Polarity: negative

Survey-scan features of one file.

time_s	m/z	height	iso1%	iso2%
570	115.920	4.2e1	-	-
570	160.839	1.7e1	-	-
570	188.851	8.1e0	-	-
570	113.932	5.1e0	-	-
570	101.942	9.2e0	-	-
570	104.927	5.1e0	-	-
571	125.929	1.5e1	-	-
571	172.827	1.1e1	-	-
571	205.832	8.4e0	-	-
571	163.846	7.1e0	-	-
571	176.824	4.1e0	-	-
572	134.896	1.6e1	-	-
572	162.984	1.4e1	-	-
572	114.935	1.2e1	-	-
572	250.838	5.1e0	-	-
572	117.926	2.6e1	-	-
572	127.871	2.4e1	-	-
572	147.889	4.1e0	-	-
573	206.967	1.7e1	-	-
573	126.878	4.1e0	-	-
573	102.947	2.9e1	-	-
573	159.867	1.2e1	-	-
573	207.831	1.1e1	-	-
573	122.893	1.0e1	-	-
573	272.780	6.1e0	-	-
573	112.984	5.1e0	-	-
573	128.926	4.1e0	-	-
573	152.884	3.0e0	-	-
574	199.849	9.7e0	-	-
574	125.924	1.4e1	-	-
575	102.949	2.8e1	-	-
575	160.843	1.6e1	-	-
575	144.922	1.2e1	-	-
576	134.986	1.1e1	-	-
576	168.988	7.8e0	-	-
576	561.683	3.0e0	-	-
577	178.976	1.3e1	-	-
577	197.803	1.9e1	-	-
578	146.936	1.9e1	-	-
578	183.013	1.8e1	-	-
578	206.969	1.6e1	-	-
578	173.871	1.2e1	-	-
578	129.866	1.0e1	-	-
578	199.803	1.0e1	-	-
578	134.891	1.9e1	-	-
578	145.932	1.3e1	-	-
578	144.916	1.1e1	-	-
579	174.877	1.2e1	-	-
579	339.188	1.2e1	-	-
579	135.898	9.1e0	-	-
579	143.861	8.1e0	-	-
579	164.845	7.1e0	-	-
579	118.991	7.1e0	-	-
579	159.866	1.7e1	-	-
579	122.896	7.1e0	-	-
580	127.868	2.5e1	-	-
580	172.827	1.0e1	-	-
580	205.834	1.5e1	-	-
580	151.872	5.2e0	-	-
580	209.822	5.1e0	-	-
580	206.911	4.1e0	-	-
581	405.256	2.0e1	-	-
582	168.834	1.0e1	-	-
582	114.941	8.8e0	-	-
582	190.873	4.2e0	-	-
582	171.924	5.1e0	-	-
583	125.874	3.7e1	-	-
583	178.973	8.1e0	-	-
583	126.933	4.1e0	-	-
584	100.928	2.4e1	-	-
584	174.871	1.2e1	-	-
584	207.826	7.1e0	-	-
585	206.970	1.8e1	-	-
585	171.893	7.4e0	-	-
585	339.192	1.9e1	-	-
585	198.866	6.1e0	-	-
585	190.833	4.1e0	-	-
586	112.979	8.1e0	-	-
586	163.908	4.1e0	-	-
586	161.865	1.7e1	-	-
586	157.863	7.9e0	-	-
586	293.165	2.0e0	-	-
587	127.917	6.1e0	-	-
587	134.863	4.1e0	-	-
588	141.866	8.1e0	-	-
588	189.849	6.1e0	-	-
588	127.869	3.1e1	-	-
588	162.838	2.3e1	-	-
588	405.265	1.9e1	-	-
588	145.928	1.4e1	-	-
588	125.928	1.2e1	-	-
589	178.979	1.1e1	-	-
589	187.849	9.1e0	-	-
589	272.785	5.1e0	-	-
589	114.934	1.3e1	-	-
590	137.010	3.3e1	-	-
590	205.834	1.1e1	-	-
590	199.852	1.0e1	-	-
590	123.900	6.1e0	-	-
590	447.720	3.0e0	-	-
590	137.007	3.8e1	-	-
591	262.852	9.0e0	-	-
591	168.842	7.1e0	-	-
591	162.987	1.4e1	-	-
591	187.987	3.0e0	-	-
592	405.261	2.3e1	-	-
592	168.837	1.3e1	-	-
592	118.997	6.2e0	-	-
593	112.988	7.1e0	-	-
593	190.920	6.1e0	-	-
593	162.896	5.1e0	-	-
593	180.847	3.0e0	-	-
593	117.923	2.0e1	-	-
593	178.860	6.4e0	-	-
593	198.859	5.1e0	-	-
593	219.844	2.0e0	-	-
594	135.900	1.4e1	-	-
594	199.849	1.1e1	-	-
595	118.988	1.0e1	-	-
595	162.982	1.8e1	-	-
595	195.812	1.6e1	-	-
595	118.931	9.3e0	-	-
595	129.861	4.1e0	-	-
596	159.867	1.4e1	-	-
596	144.916	1.0e1	-	-
596	112.983	7.1e0	-	-
597	146.937	1.3e1	-	-
597	173.865	1.2e1	-	-
597	215.871	9.1e0	-	-
597	101.927	5.6e0	-	-
598	183.011	1.5e1	-	-
598	187.981	8.9e0	-	-
599	179.839	8.1e0	-	-
599	272.781	6.6e0	-	-
600	195.805	1.7e1	-	-
600	101.920	8.1e0	-	-
600	209.832	5.9e0	-	-
600	405.259	2.4e1	-	-
600	144.916	1.1e1	-	-
601	129.866	7.1e0	-	-
601	143.990	3.0e0	-	-
601	161.859	1.4e1	-	-
601	135.894	7.3e0	-	-
602	134.890	2.2e1	-	-
602	178.855	7.1e0	-	-
602	188.838	5.1e0	-	-
602	126.930	3.0e0	-	-
602	160.841	2.1e1	-	-
602	170.834	1.5e1	-	-
602	187.841	7.8e0	-	-
603	117.926	2.4e1	-	-
603	112.986	8.3e0	-	-
603	136.891	1.1e1	-	-
604	134.985	1.4e1	-	-
604	145.927	1.3e1	-	-
605	265.142	1.0e1	-	-
606	114.937	1.0e1	-	-
608	178.980	1.0e1	-	-
609	262.856	8.6e0	-	-
609	163.850	1.7e1	-	-
609	143.868	8.8e0	-	-
610	183.016	1.4e1	-	-
610	103.918	1.4e1	-	-
610	102.946	2.9e1	-	-
610	100.931	2.6e1	-	-
610	172.824	1.7e1	-	-
611	125.926	1.8e1	-	-
611	168.830	1.1e1	-	-
611	127.872	2.5e1	-	-
611	141.868	1.4e1	-	-
611	177.839	8.2e0	-	-
611	190.825	4.1e0	-	-
612	205.842	1.2e1	-	-
612	144.918	1.1e1	-	-
612	162.837	2.5e1	-	-
612	206.968	1.8e1	-	-
613	170.835	1.3e1	-	-
613	270.857	6.5e0	-	-
613	136.887	6.1e0	-	-
613	249.147	2.8e1	-	-
613	163.858	1.1e1	-	-
613	165.898	3.0e0	-	-
614	127.867	2.7e1	-	-
614	183.010	1.4e1	-	-
614	101.947	9.1e0	-	-
614	217.862	1.0e1	-	-
614	190.920	5.1e0	-	-
615	125.872	4.0e1	-	-
615	141.865	1.8e1	-	-
616	207.833	1.1e1	-	-
616	123.874	3.0e0	-	-
617	119.908	3.7e0	-	-
617	205.842	1.2e1	-	-
617	101.935	1.1e1	-	-
617	172.887	4.5e0	-	-
618	162.981	1.4e1	-	-
618	100.927	2.2e1	-	-
618	114.931	1.1e1	-	-
618	458.140	7.1e0	-	-
619	137.005	3.3e1	-	-
